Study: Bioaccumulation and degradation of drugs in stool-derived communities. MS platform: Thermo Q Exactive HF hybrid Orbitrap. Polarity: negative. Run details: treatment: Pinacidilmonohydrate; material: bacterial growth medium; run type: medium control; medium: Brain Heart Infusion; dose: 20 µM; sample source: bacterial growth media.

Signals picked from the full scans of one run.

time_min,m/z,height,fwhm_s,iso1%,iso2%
0.61,331.022,1.4e5,26,-,-
0.61,326.209,1.4e5,5,-,-
0.62,228.033,5.6e5,7,-,-
0.62,212.038,2.8e5,4,-,-
0.62,451.293,2.7e5,5,-,-
0.62,185.962,1.8e5,2,-,-
0.62,486.175,1.4e5,5,-,-
0.62,257.151,1.1e6,7,16,-
0.62,303.156,4.0e5,7,-,-
0.62,206.997,3.0e5,5,-,-
0.62,288.109,2.6e5,3,-,-
0.62,76.788,1.9e5,3,-,-
0.62,76.789,1.9e5,4,-,-
0.62,204.066,1.5e5,3,-,-
0.63,139.051,9.8e5,3,-,-
0.63,144.045,9.4e5,5,-,-
0.63,125.024,4.8e5,5,-,-
0.63,78.985,4.3e5,3,-,-
0.63,146.045,3.6e5,18,-,-
0.63,293.097,2.7e5,2,-,-
0.63,257.076,2.6e5,2,-,-
0.63,318.028,1.6e5,5,-,-
0.63,239.015,1.4e5,8,-,-
0.63,230.141,1.4e5,2,-,-
0.64,334.162,5.0e5,4,-,-
0.64,180.981,4.2e5,9,-,-
0.64,178.965,3.5e5,3,-,-
0.64,320.146,1.2e6,3,-,-
0.64,349.137,2.6e5,3,-,-
0.64,235.093,2.5e5,3,-,-
0.64,352.009,2.2e5,2,-,-
0.64,139.039,2.1e5,6,-,-
0.64,394.141,2.1e5,3,-,-
0.64,141.867,1.8e5,6,-,-
0.64,364.173,1.5e5,4,-,-
0.65,411.131,3.2e5,6,-,-
0.65,167.931,2.0e5,6,-,-
0.65,95.934,1.4e5,5,-,-
0.65,210.854,1.4e5,5,-,-
0.66,145.050,9.7e5,3,-,-
0.66,207.918,4.9e5,6,-,-
0.67,131.034,1.4e6,3,-,-
0.67,189.858,1.1e6,7,-,-
0.67,290.869,6.9e5,4,-,-
0.67,306.131,4.3e5,6,-,-
0.67,366.152,3.8e5,6,-,-
0.67,263.850,2.9e5,5,-,-
0.67,170.884,2.6e5,5,-,-
0.67,141.055,2.2e5,3,-,-
0.67,404.105,1.7e5,7,-,-
0.67,255.822,1.6e5,7,-,-
0.67,334.126,1.6e5,4,-,-
0.67,129.975,1.6e5,6,-,-
0.67,191.855,1.6e5,7,-,-
0.67,163.928,1.4e5,5,-,-
0.67,140.071,1.4e5,11,-,-
0.67,112.971,1.3e5,6,-,-
0.67,248.922,1.2e6,6,-,-
0.67,168.886,8.4e5,6,-,-
0.67,195.935,6.1e5,4,-,-
0.67,264.088,5.7e5,6,14,-
0.67,320.110,4.8e5,6,-,-
0.67,212.884,4.7e5,6,-,-
0.67,245.895,3.1e5,4,-,-
0.67,240.902,2.7e5,4,-,-
0.67,186.897,2.5e5,5,-,-
0.67,204.070,2.4e5,7,-,-
0.67,208.856,1.7e5,6,-,-
0.67,257.819,1.6e5,7,-,-
0.67,351.918,1.5e5,5,-,-
0.67,204.932,1.4e5,6,-,-
0.67,143.864,1.4e5,6,-,-
0.67,60.475,1.3e5,4,-,-
0.68,230.103,1.5e6,6,11,-
0.68,195.906,1.4e6,4,-,-
0.68,124.040,1.3e6,6,6,-
0.68,114.055,9.2e5,8,8,-
0.68,239.904,9.0e5,4,-,-
0.68,375.189,6.2e5,7,19,-
0.68,102.985,5.4e5,4,-,-
0.68,224.909,4.8e5,5,-,-
0.68,232.028,3.3e5,6,-,-
0.68,121.076,3.2e5,3,-,-
0.68,349.116,2.8e5,5,-,-
0.68,122.893,2.6e5,5,-,-
0.68,162.939,2.5e5,6,-,-
0.68,292.896,1.9e5,4,-,-
0.68,216.124,1.7e5,9,-,-
0.68,368.147,1.5e5,6,-,-
0.68,364.137,1.4e5,5,-,-
0.69,337.993,3.9e5,4,-,-
0.69,272.093,2.9e5,11,-,-
0.69,195.953,2.4e5,6,-,-
0.69,388.136,2.3e5,6,-,-
0.69,213.916,2.2e5,4,-,-
0.69,184.007,1.9e5,9,-,-
0.69,231.943,1.5e5,5,-,-
0.70,239.067,1.1e6,3,11,-
0.70,149.027,8.6e5,6,-,-
0.70,153.019,2.8e5,4,-,-
0.70,103.919,2.2e5,4,-,-
0.70,290.009,2.2e5,4,-,-
0.70,590.247,1.5e5,6,-,-
0.70,362.157,1.4e5,5,-,-
0.70,221.078,3.7e5,5,-,-
0.70,227.140,1.9e5,10,-,-
0.70,253.047,1.4e5,4,-,-
0.70,241.965,1.3e5,4,-,-
0.71,265.104,8.1e5,5,-,-
0.71,190.050,6.1e5,7,-,-
0.71,168.041,4.8e5,2,-,-
0.71,126.055,2.1e5,6,-,-
0.71,343.126,1.6e5,4,-,-
0.71,197.093,1.4e5,8,-,-
0.72,128.017,7.9e5,6,-,-
0.72,269.078,3.1e5,5,-,-
0.72,405.199,3.0e5,4,-,-
0.72,102.055,2.0e5,3,-,-
0.72,417.199,2.0e5,5,-,-
0.72,100.076,1.9e5,3,-,-
0.72,243.060,1.9e5,5,-,-
0.72,256.065,1.8e5,5,-,-
0.72,129.081,1.7e5,7,-,-
0.72,103.058,1.6e5,3,-,-
0.72,111.008,1.6e5,12,-,-
0.72,63.992,1.4e5,7,-,-
0.72,207.062,1.4e5,2,-,-
0.72,187.042,1.4e6,3,-,-
0.72,193.090,1.1e6,6,10,-
0.72,188.949,9.6e5,3,-,-
0.72,175.061,6.2e5,7,-,-
0.72,157.011,4.7e5,3,-,-
0.72,186.045,4.0e5,2,-,-
0.72,320.074,3.1e5,4,-,-
0.72,112.040,2.5e5,4,-,-
0.72,255.062,2.1e5,4,-,-
0.72,144.959,2.1e5,3,-,-
0.72,179.001,1.8e5,10,-,-
0.72,349.902,1.8e5,3,-,-
0.72,352.118,1.7e5,6,-,-
0.72,272.076,1.7e5,4,-,-
0.72,299.089,1.6e5,4,-,-
0.72,171.007,1.5e5,3,-,-
0.73,218.013,1.1e6,3,-,-
0.73,216.056,5.6e5,3,-,-
0.73,209.066,5.0e5,3,-,-
0.73,176.997,4.1e5,8,-,-
0.73,292.115,3.5e5,3,-,-
0.73,362.993,1.6e5,2,-,-
0.74,119.034,1.3e6,5,-,-
0.74,184.097,3.6e5,4,-,-
0.74,268.060,3.5e5,3,-,-
0.74,246.078,2.8e5,7,-,-
0.74,170.045,1.9e5,5,-,-
0.74,385.189,1.7e5,5,-,-
0.74,254.013,1.3e5,3,-,-
0.74,175.097,5.3e5,3,-,-
0.74,125.035,4.9e5,5,-,-
0.74,71.013,4.7e5,4,-,-
0.74,527.251,4.2e5,6,32,-
0.74,152.035,2.9e5,6,-,-
0.74,190.017,2.7e5,6,-,-
0.74,291.200,1.7e5,11,-,-
0.74,99.008,1.6e5,6,-,-
0.74,368.219,1.5e5,11,-,-
0.74,390.172,1.5e5,2,-,-
0.75,180.066,9.5e5,25,14,-
0.75,250.072,7.3e5,4,18,-
0.75,246.067,6.6e5,3,-,-
0.75,243.099,4.5e5,8,-,-
0.75,290.034,4.3e5,5,-,-
0.75,113.988,3.9e5,8,-,-
0.75,155.011,3.7e5,4,-,-
0.75,147.026,2.9e5,5,-,-
0.75,286.120,2.8e5,6,-,-
0.75,249.098,2.7e5,3,-,-
0.75,332.126,2.4e5,6,-,-
0.75,342.172,2.2e5,4,-,-
0.75,91.054,1.9e5,5,-,-
0.75,233.028,1.7e5,3,-,-
0.75,233.084,1.7e5,2,-,-
0.76,94.994,1.0e6,4,-,-
0.76,313.197,3.8e5,5,-,-
0.76,303.125,3.6e5,3,-,-
0.76,138.055,3.6e5,13,-,-
0.76,159.007,3.0e5,8,-,-
0.76,132.867,2.4e5,8,-,-
0.76,277.184,2.2e5,6,-,-
0.76,209.093,1.3e5,8,-,-
0.76,371.183,1.3e5,3,-,-
0.77,250.109,7.6e5,4,14,-
0.77,245.093,6.2e5,4,-,-
0.77,216.930,4.3e5,2,-,-
0.77,411.103,3.4e5,3,-,-
0.77,386.198,2.1e5,3,-,-
0.77,289.141,1.8e5,4,-,-
0.77,145.031,1.8e5,4,-,-
0.77,317.078,1.6e5,2,-,-
0.77,348.170,1.3e5,3,-,-
0.77,253.002,1.4e6,3,-,-
0.77,87.044,9.0e5,3,-,-
0.77,237.041,3.1e5,5,-,-
0.77,303.083,2.4e5,8,-,-
0.77,173.056,2.4e5,3,-,-
0.77,434.198,1.9e5,2,-,-
0.77,230.960,1.8e5,2,-,-
0.78,174.077,1.5e6,3,8,-
0.78,154.050,1.9e5,8,-,-
0.78,293.055,1.6e5,5,-,-
0.78,221.012,1.5e5,6,-,-
0.78,241.041,1.3e5,4,-,-
0.78,213.124,1.3e5,6,-,-
0.79,112.022,1.3e6,1,-,-
0.79,467.097,3.1e5,3,-,-
0.79,496.283,2.8e5,4,-,-
0.79,257.078,2.7e5,6,-,-
0.79,317.125,2.3e5,4,-,-
0.79,195.077,2.2e5,8,-,-
0.79,240.088,2.1e5,6,-,-
0.79,285.182,1.7e5,5,-,-
0.79,197.064,1.6e5,3,-,-
0.79,134.864,1.6e5,7,-,-
0.79,345.135,1.4e5,4,-,-
0.79,188.933,1.4e5,18,-,-
0.79,376.157,8.7e5,3,-,-
0.79,156.030,4.0e5,2,-,-
0.79,248.060,3.2e5,5,-,-
0.79,358.168,2.5e5,4,-,-
0.79,157.050,2.2e5,4,-,-
0.79,229.083,1.7e5,9,-,-
0.79,134.060,1.6e5,4,-,-
0.79,315.157,1.5e5,7,-,-
0.79,213.022,1.3e5,6,-,-
0.80,309.101,1.4e6,3,14,-
0.80,301.141,1.1e6,5,16,-
0.80,389.154,8.3e5,3,33,-
0.80,251.070,7.7e5,5,-,-
0.80,219.059,7.1e5,4,-,-
0.80,329.013,7.1e5,5,-,-
0.80,201.088,6.4e5,5,-,-
0.80,232.119,6.0e5,3,-,-
0.80,255.135,5.6e5,5,-,-
0.80,357.167,4.9e5,5,-,-
0.80,362.141,4.6e5,2,36,-
0.80,324.010,4.4e5,3,28,-
0.80,366.166,4.1e5,3,-,-
0.80,197.056,3.7e5,3,-,-
0.80,509.210,3.5e5,3,-,-
0.80,189.040,3.5e5,5,-,-
0.80,283.007,3.5e5,5,-,-
0.80,208.061,3.4e5,6,-,-
0.80,184.080,3.3e5,4,-,-
0.80,266.115,3.1e5,4,-,-
0.80,233.012,3.0e5,5,-,-
0.80,221.056,2.8e5,4,-,-
0.80,441.168,2.6e5,4,-,-
0.80,427.225,2.3e5,2,-,-
0.80,171.029,2.2e5,6,-,-
0.80,343.207,2.2e5,7,-,-
0.80,157.014,2.1e5,4,-,-
0.80,370.016,2.1e5,5,-,-
0.80,354.082,1.9e5,2,-,-
0.80,289.121,1.6e5,11,-,-
0.80,376.063,1.5e5,5,-,-
0.80,311.125,1.5e5,5,-,-
0.80,193.054,1.5e5,6,-,-
0.80,299.161,1.3e5,10,-,-
0.80,371.016,1.3e5,3,-,-
0.80,285.146,1.3e5,12,-,-
0.81,216.088,1.4e6,7,11,-
0.81,84.950,1.3e6,8,-,-
0.81,374.144,9.7e5,3,18,-
0.81,243.135,8.7e5,4,15,-
0.81,295.110,8.1e5,2,-,-
0.81,151.006,8.0e5,5,-,-
0.81,283.130,7.2e5,10,-,-
0.81,153.041,6.6e5,3,-,-
0.81,328.157,4.8e5,3,-,-
0.81,325.141,4.3e5,5,-,-
0.81,257.067,4.1e5,6,-,-
0.81,182.028,3.8e5,9,-,-
0.81,227.089,3.2e5,4,-,-
0.81,420.182,3.2e5,4,-,-
0.81,297.075,3.2e5,4,-,-
0.81,232.028,3.1e5,3,-,-
0.81,394.198,2.7e5,2,-,-
0.81,410.210,2.6e5,4,-,-
0.81,183.780,2.6e5,4,-,-
0.81,413.209,2.6e5,3,-,-
0.81,182.388,2.5e5,4,-,-
0.81,491.251,2.5e5,4,-,-
0.81,228.088,2.1e5,4,-,-
0.81,372.183,2.1e5,2,-,-
0.81,169.017,1.9e5,4,-,-
0.81,316.120,1.8e5,5,-,-
0.81,179.034,1.8e5,3,-,-
0.81,212.056,1.8e5,11,-,-
0.81,242.067,1.7e5,4,-,-
0.81,94.029,1.6e5,4,-,-
0.81,245.049,1.6e5,5,-,-
0.81,272.114,1.5e5,6,-,-
0.81,248.093,1.4e5,4,-,-
0.81,281.115,1.4e5,8,-,-
0.81,263.035,1.4e5,4,-,-
0.81,187.061,1.4e5,2,-,-
0.81,208.010,1.3e5,4,-,-
0.81,154.087,1.3e5,7,-,-
0.81,79.956,1.3e5,5,-,-
0.81,167.034,1.3e5,2,-,-
0.81,480.172,1.1e6,2,24,-
0.81,331.156,7.5e5,2,-,-
0.81,112.016,6.3e5,4,-,-
0.81,194.045,4.8e5,5,-,-
0.81,425.209,4.3e5,6,-,-
0.81,247.109,3.3e5,4,-,-
0.81,260.078,2.7e5,4,-,-
0.81,269.151,2.4e5,7,-,-
0.81,538.294,2.0e5,3,-,-
0.81,110.691,1.7e5,3,-,-
0.81,179.038,1.7e5,5,-,-
0.81,152.996,1.5e5,6,-,-
0.81,454.006,1.5e5,2,-,-
0.81,415.168,1.4e5,3,-,-
0.81,172.991,1.4e5,5,-,-
0.81,181.061,1.4e5,3,-,-
0.81,171.066,1.4e5,5,-,-
0.82,424.225,4.0e5,2,-,-
0.82,148.043,3.7e5,7,-,-
0.82,256.950,2.3e5,4,-,-
0.82,456.195,1.8e5,3,-,-
0.82,230.123,1.8e5,5,-,-
0.82,72.775,1.7e5,2,-,-
0.82,72.774,1.4e5,4,-,-
0.83,342.204,1.0e6,5,-,-
0.83,231.077,9.1e5,5,18,-
0.83,425.173,5.9e5,2,25,-
0.83,182.045,5.7e5,8,-,-
0.83,145.050,2.9e5,6,-,-
0.83,102.019,2.7e5,7,-,-
0.83,246.991,2.7e5,3,-,-
0.83,226.018,2.5e5,9,-,-
0.83,246.044,2.4e5,3,-,-
0.83,290.107,2.1e5,5,-,-
0.83,304.048,2.0e5,6,-,-
0.83,215.053,1.9e5,2,-,-
0.83,218.997,1.5e5,7,-,-
0.83,447.192,1.5e5,3,-,-
0.84,254.067,6.3e5,4,-,-
0.84,145.069,6.0e5,5,-,-
0.84,173.062,4.8e5,5,-,-
0.84,200.056,3.4e5,3,-,-
0.84,199.072,2.3e5,6,-,-
0.84,149.024,1.8e5,9,-,-
0.84,266.151,1.5e5,3,-,-
0.84,412.082,1.4e5,2,-,-
0.84,467.081,1.4e5,3,-,-
0.84,343.151,1.4e5,2,-,-
0.84,332.059,6.3e5,5,-,-
0.84,194.996,6.2e5,6,-,-
0.84,389.052,5.4e5,7,15,-
0.84,186.077,4.1e5,7,-,-
0.84,303.099,3.6e5,5,-,-
0.84,215.067,3.2e5,4,-,-
0.84,239.997,2.3e5,5,-,-
0.84,217.065,2.1e5,5,-,-
0.84,144.034,2.1e5,5,-,-
0.84,119.036,1.9e5,3,-,-
0.84,444.156,1.8e5,2,-,-
0.84,315.922,1.6e5,3,-,-
0.84,156.996,1.6e5,5,-,-
0.84,487.144,1.4e5,2,-,-
0.84,160.935,1.4e5,4,-,-
0.84,361.096,1.4e5,5,-,-
0.85,229.119,1.2e6,8,-,-
0.85,253.083,4.6e5,4,-,-
0.85,129.019,4.0e5,4,-,-
0.85,296.082,3.9e5,5,-,-
0.85,142.050,3.6e5,14,-,-
0.85,334.056,2.5e5,5,-,-
0.85,432.145,2.3e5,2,-,-
0.85,237.088,2.1e5,3,-,-
0.85,168.066,2.1e5,8,-,-
0.86,325.119,1.1e6,6,21,-
0.86,272.125,9.0e5,5,11,20
0.86,318.110,8.2e5,6,-,-
0.86,288.109,4.4e5,4,-,-
0.86,262.097,3.5e5,5,-,-
0.86,304.079,3.1e5,6,-,-
0.86,173.926,1.8e5,5,-,-
0.86,105.016,1.7e5,4,-,-
0.86,432.181,1.6e5,5,-,-
0.86,115.039,1.4e6,8,-,-
0.86,134.046,7.8e5,6,-,-
0.86,538.210,6.4e5,4,-,-
0.86,114.019,6.3e5,6,-,-
0.86,243.081,3.8e5,3,-,-
0.86,601.159,3.0e5,4,-,-
0.86,75.008,2.7e5,6,-,-
0.86,143.045,2.5e5,4,-,-
0.86,135.010,1.8e5,7,-,-
